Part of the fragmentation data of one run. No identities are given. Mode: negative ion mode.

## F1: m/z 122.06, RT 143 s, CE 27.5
strong (>30%): 121.87
medium (5-30%): 77.91

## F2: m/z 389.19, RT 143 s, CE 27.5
strong (>30%): 307.07 309.14
medium (5-30%): 233.09 263.09 265.14 277.08 289.07 308.08 310.13
weak (<5%): 234.10 245.13 248.13 264.12

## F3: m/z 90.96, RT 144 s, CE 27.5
strong (>30%): 90.99
medium (5-30%): 70.98
weak (<5%): 58.92 88.94

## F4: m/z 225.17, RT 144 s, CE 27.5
strong (>30%): 82.98 207.14
medium (5-30%): 81.00 125.03 142.94 208.32

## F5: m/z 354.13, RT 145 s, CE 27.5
strong (>30%): 192.00

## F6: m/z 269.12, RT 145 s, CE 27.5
strong (>30%): 130.94 225.14 251.03
medium (5-30%): 194.07 207.18 255.05
weak (<5%): 113.01 150.09 176.01 181.18 252.11

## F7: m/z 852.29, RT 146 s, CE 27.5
strong (>30%): 499.11 820.24 833.09 842.11
medium (5-30%): 272.14 500.19 579.23 741.10 821.16 828.90 829.64 834.10 842.96
weak (<5%): 690.18 723.37 749.88 835.03 841.51

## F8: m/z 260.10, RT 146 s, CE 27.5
strong (>30%): 131.01
weak (<5%): 131.99

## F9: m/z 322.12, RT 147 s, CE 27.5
strong (>30%): 159.89
medium (5-30%): 160.91

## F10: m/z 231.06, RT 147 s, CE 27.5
strong (>30%): 74.00 155.98
medium (5-30%): 157.00 188.20 212.91
weak (<5%): 186.95

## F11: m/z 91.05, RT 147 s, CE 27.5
strong (>30%): 91.01
medium (5-30%): 58.98 70.99
weak (<5%): 88.95

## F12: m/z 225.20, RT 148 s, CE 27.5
strong (>30%): 82.92 192.00 207.06
medium (5-30%): 80.90 125.08 143.11 193.00 208.10
weak (<5%): 84.08 144.05 166.88 175.87 181.13

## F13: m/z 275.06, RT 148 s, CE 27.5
strong (>30%): 127.05
medium (5-30%): 109.01 147.05 230.06 231.04
weak (<5%): 127.97

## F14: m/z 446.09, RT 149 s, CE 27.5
strong (>30%): 366.11
medium (5-30%): 334.06 364.11 367.21

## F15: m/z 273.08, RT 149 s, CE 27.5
strong (>30%): 229.06

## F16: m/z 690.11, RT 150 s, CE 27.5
strong (>30%): 499.05
medium (5-30%): 272.09 500.11
weak (<5%): 497.17

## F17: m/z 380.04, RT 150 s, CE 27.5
strong (>30%): 363.22

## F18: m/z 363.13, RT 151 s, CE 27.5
strong (>30%): 264.98 319.14
medium (5-30%): 266.05 320.05

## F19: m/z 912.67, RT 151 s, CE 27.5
strong (>30%): 801.63
medium (5-30%): 792.54 802.50
weak (<5%): 793.53

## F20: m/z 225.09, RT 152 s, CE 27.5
strong (>30%): 82.96 207.09
medium (5-30%): 80.97 124.99 142.92
weak (<5%): 181.08

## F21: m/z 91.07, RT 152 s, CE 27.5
strong (>30%): 90.99
medium (5-30%): 59.04 70.85
weak (<5%): 88.99

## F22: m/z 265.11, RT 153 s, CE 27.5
strong (>30%): 217.02
medium (5-30%): 218.12
weak (<5%): 221.99 247.09

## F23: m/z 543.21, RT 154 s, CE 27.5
strong (>30%): 338.14 355.07 396.97 414.06 525.19
medium (5-30%): 339.14 352.16 356.06 380.30 398.05 415.13 484.14 485.09 526.03
weak (<5%): 379.11 446.05 466.09 523.90 526.99

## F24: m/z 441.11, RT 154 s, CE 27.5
strong (>30%): 325.94 379.17 380.15 397.15 424.07
medium (5-30%): 162.08 173.08 206.06 223.06 282.20 335.14 336.18 361.22 363.14 423.39
weak (<5%): 174.85 205.33 396.17 407.04 422.08

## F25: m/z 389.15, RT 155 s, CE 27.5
strong (>30%): 195.04 263.11 265.14 309.01
medium (5-30%): 161.98 165.00 179.97 190.93 196.09 231.00 232.69 233.29 248.14 264.25 266.21 277.13 302.32 307.03 310.28 344.18 345.06 370.21 372.05 374.17
weak (<5%): 190.16 234.20 259.14 346.13

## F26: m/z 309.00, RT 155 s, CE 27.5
strong (>30%): 265.04

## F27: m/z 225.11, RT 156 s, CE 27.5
strong (>30%): 82.91 207.20
medium (5-30%): 81.06 124.93 143.03
weak (<5%): 206.58

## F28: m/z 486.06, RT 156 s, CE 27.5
strong (>30%): 192.04 295.13
medium (5-30%): 249.01 251.24 376.19 442.20 468.04
weak (<5%): 189.96 440.96

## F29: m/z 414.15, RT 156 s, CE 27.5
strong (>30%): 341.04 353.10 396.43 397.15
medium (5-30%): 190.03 294.01 342.01 354.18 355.17 398.18
weak (<5%): 293.05 311.12 334.11 370.20 378.15

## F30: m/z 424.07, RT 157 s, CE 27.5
strong (>30%): 407.10
medium (5-30%): 379.02 406.04

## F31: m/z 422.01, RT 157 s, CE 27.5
strong (>30%): 378.14 405.08
medium (5-30%): 334.12 377.53

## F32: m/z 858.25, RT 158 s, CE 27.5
strong (>30%): 827.17 840.19 849.02
medium (5-30%): 748.15 814.76 818.22 828.09 834.42 836.06 836.70 841.08
weak (<5%): 423.98 426.30 517.26 692.75 726.76 757.05 812.86 819.00 842.15 849.86

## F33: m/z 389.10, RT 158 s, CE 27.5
strong (>30%): 263.04 307.09
medium (5-30%): 245.13 248.05 289.09 308.16
weak (<5%): 195.00 233.08 264.12 292.08 309.11

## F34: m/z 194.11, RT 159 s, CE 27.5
strong (>30%): 79.87 123.01 193.97
medium (5-30%): 134.87 149.11 151.08 152.08 165.09 177.03 179.45 186.63
weak (<5%): 80.94 137.06 164.16

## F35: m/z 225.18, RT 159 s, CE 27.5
strong (>30%): 82.94 207.13
medium (5-30%): 81.02 125.03 143.06 208.15
weak (<5%): 83.99

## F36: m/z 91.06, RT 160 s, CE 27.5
strong (>30%): 90.97
medium (5-30%): 58.89 70.97
weak (<5%): 61.03 89.00

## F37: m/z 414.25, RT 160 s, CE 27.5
strong (>30%): 338.04 355.06
medium (5-30%): 356.16 396.17 397.13
weak (<5%): 282.12 339.17

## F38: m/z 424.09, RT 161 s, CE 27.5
strong (>30%): 407.03
medium (5-30%): 379.12 405.99

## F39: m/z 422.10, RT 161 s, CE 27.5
strong (>30%): 378.02 405.02
medium (5-30%): 334.14

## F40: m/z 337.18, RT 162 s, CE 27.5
strong (>30%): 319.06
medium (5-30%): 223.08 294.18 320.12

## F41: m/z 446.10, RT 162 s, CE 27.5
strong (>30%): 429.04
medium (5-30%): 366.19 401.09 402.05 403.00 427.88 430.14
weak (<5%): 400.44

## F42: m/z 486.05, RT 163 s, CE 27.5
strong (>30%): 192.08 295.14 383.07 427.12
medium (5-30%): 251.16 442.10 468.14
weak (<5%): 223.08 355.18 400.14 426.51 444.26 467.49

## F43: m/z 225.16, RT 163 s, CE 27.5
strong (>30%): 83.02 207.07
medium (5-30%): 80.95 124.96 142.98 186.03 192.15 208.05
weak (<5%): 84.00

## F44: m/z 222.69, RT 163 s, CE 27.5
strong (>30%): 73.87 80.01 205.21
medium (5-30%): 102.82 159.96 167.13 177.18 177.97 179.02 180.23 194.21 195.16 204.15 206.01 206.92 222.94
weak (<5%): 139.17 149.23 149.96 162.84 192.24 193.10 208.19 213.42

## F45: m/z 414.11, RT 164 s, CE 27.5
strong (>30%): 338.04 355.08
weak (<5%): 396.06

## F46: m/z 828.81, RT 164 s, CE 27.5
strong (>30%): 338.17 414.05
medium (5-30%): 294.07 355.06

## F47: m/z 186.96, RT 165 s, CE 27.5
strong (>30%): 106.99 186.91
medium (5-30%): 79.84 80.92
weak (<5%): 108.04

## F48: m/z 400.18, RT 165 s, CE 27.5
strong (>30%): 192.08 383.02
medium (5-30%): 189.93 207.01
weak (<5%): 355.88

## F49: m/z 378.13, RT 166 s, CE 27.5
strong (>30%): 334.04 360.99
medium (5-30%): 335.05 362.00

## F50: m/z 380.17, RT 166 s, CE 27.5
strong (>30%): 363.13
medium (5-30%): 335.13 362.15 364.19

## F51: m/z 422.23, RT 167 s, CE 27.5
strong (>30%): 405.04
medium (5-30%): 378.03 406.17

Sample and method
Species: Rattus norvegicus
Acquired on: Thermo Q Exactive Orbitrap
Study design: Study of cerebral metabolite pools in rat brain after acute cocaine injection and after withdrawal following repeated cocaine, compared with controls.
Sample: material: brain tissue; method: negative mode, reversed phase C18-PFP; chromatography: Reversed phase; ACE Excel 2 C18-PFP (100 x 2.1mm, 2um)
Data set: Cocaine administration and withdrawal
